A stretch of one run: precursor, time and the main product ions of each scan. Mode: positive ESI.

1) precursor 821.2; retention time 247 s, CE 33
303.2 6
583.5 5
627.3 44
641.5 29
659.3 100
789.3 7
803.4 28

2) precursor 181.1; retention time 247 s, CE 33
132.9 13
134.0 18
135.0 4
163.1 100

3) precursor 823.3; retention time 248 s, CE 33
303.3 4
627.4 31
628.4 18
641.6 14
642.5 10
659.2 100
660.3 45
661.4 6
779.5 4
789.4 7
803.5 22
804.5 11

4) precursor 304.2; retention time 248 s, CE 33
199.0 21
285.3 5
286.2 11
286.8 100

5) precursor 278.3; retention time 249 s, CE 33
91.0 14
104.9 13
117.0 17
155.0 11
191.1 11
233.1 100
234.2 18

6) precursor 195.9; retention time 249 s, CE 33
134.1 7
163.0 22
163.9 100
177.1 7
178.1 5
181.7 5

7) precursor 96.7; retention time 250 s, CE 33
69.0 1
79.1 1
96.8 100

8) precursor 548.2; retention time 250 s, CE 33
530.7 7
531.3 100

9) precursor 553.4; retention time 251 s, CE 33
203.2 11
245.1 100
246.2 6
287.3 4
311.3 5
330.3 4
331.3 53
332.3 16
374.3 11
491.4 12
492.4 6
508.9 5
509.5 24
510.5 13
535.3 7

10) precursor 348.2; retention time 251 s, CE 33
209.2 10
227.0 3
313.3 10
331.0 100

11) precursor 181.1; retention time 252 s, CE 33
132.1 8
133.1 73
134.1 100
135.1 21
149.0 6
162.0 5
163.0 34
164.1 4

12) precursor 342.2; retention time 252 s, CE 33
325.1 100

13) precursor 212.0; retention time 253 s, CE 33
130.0 3
195.1 100

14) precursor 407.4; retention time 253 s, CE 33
245.2 100
246.2 10

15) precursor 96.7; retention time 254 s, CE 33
95.9 96
96.9 100

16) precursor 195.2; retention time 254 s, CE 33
133.0 12
134.0 100
134.9 26

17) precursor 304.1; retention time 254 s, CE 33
199.1 21
285.3 6
286.9 100
288.2 6

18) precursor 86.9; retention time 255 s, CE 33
68.9 1
86.8 100

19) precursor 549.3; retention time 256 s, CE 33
172.1 8
174.1 25
190.1 67
351.1 9
352.0 100
531.2 3
532.2 11

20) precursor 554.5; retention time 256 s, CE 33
374.2 83
375.2 47
376.2 7
509.7 19
510.4 100
511.3 42

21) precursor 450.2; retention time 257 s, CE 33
433.3 100

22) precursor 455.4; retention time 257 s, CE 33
239.0 7
301.2 3
310.9 11
327.4 100
328.2 7
367.2 8
385.4 7
411.3 46
412.4 12
423.4 6
437.5 10
438.5 3
443.6 5
445.4 3

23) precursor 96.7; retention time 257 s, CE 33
95.8 100
96.9 78

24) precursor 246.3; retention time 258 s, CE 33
88.0 14
101.9 13
106.0 16
202.2 6
228.2 100
229.2 17

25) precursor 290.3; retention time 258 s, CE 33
228.2 100
229.3 13
272.3 11

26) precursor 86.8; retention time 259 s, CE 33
69.0 1
86.9 100

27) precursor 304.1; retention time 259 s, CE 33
199.1 19
285.4 7
286.9 100

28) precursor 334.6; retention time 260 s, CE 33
228.3 18
272.3 100
273.3 16
316.4 5

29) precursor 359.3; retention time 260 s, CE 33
312.3 7
313.3 100
314.3 7
316.4 5
317.3 25

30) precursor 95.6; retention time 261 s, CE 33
95.0 54
95.9 100

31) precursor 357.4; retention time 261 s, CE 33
185.0 22
195.1 22
311.2 12
312.3 100
315.4 4
316.4 22
321.4 5
338.5 11
339.3 9
340.2 5

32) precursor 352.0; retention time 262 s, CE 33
129.1 4
172.9 100
333.3 4
334.4 9
335.1 4

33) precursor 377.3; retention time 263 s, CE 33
229.3 12
272.5 6
273.2 43
274.3 6
289.2 14
291.2 14
333.1 100
334.1 13
358.8 6
359.4 14
360.4 3

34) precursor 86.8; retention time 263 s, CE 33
69.0 1
87.0 100

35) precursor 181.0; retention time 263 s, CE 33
132.1 9
133.1 67
134.1 100
135.0 30
149.0 6
162.2 7
163.1 53

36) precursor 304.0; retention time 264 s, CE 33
199.2 19
285.5 9
286.8 100

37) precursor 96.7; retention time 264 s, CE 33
68.9 1
96.8 100

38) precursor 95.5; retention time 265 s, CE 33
94.9 100

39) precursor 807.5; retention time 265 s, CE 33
492.3 3
522.4 6
613.5 40
645.3 100
652.4 4
684.4 20
775.4 49

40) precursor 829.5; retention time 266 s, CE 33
753.5 4
797.5 100
798.5 39

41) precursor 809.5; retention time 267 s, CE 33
613.4 24
614.5 13
645.4 23
646.4 13
652.4 4
684.5 6
685.5 4
775.5 100
776.5 49
777.5 11

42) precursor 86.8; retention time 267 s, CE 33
69.0 1
86.9 100

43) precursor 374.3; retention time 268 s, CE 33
235.1 12
253.0 15
339.2 7
357.1 100

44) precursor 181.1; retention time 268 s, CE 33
131.9 6
132.9 70
133.9 100
135.0 22
148.9 6
161.1 3
162.1 6
163.1 37
164.1 3

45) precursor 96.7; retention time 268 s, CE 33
95.9 100
97.0 58

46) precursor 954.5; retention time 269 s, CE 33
627.4 8
639.5 10
669.5 10
760.5 9
792.4 100
793.5 7
831.4 10
922.5 6

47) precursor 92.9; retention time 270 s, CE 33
60.8 56
93.0 100

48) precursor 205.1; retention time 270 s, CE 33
149.0 7
168.9 10
169.9 26
186.1 54
187.1 100
188.1 4

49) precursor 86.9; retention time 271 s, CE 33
69.0 2
86.9 100

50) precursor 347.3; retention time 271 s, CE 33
328.2 4
329.2 15
330.2 100

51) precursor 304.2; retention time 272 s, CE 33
110.9 3
198.5 4
199.2 16
285.3 6
286.3 15
287.0 100

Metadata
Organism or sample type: Nicotiana tabacum
Method: LC-MS positive ion mode, Thermo LTQ
Material: leaf
Strain: White Burley
Dataset: M-CMV infected Nicotiana tabacum
Repository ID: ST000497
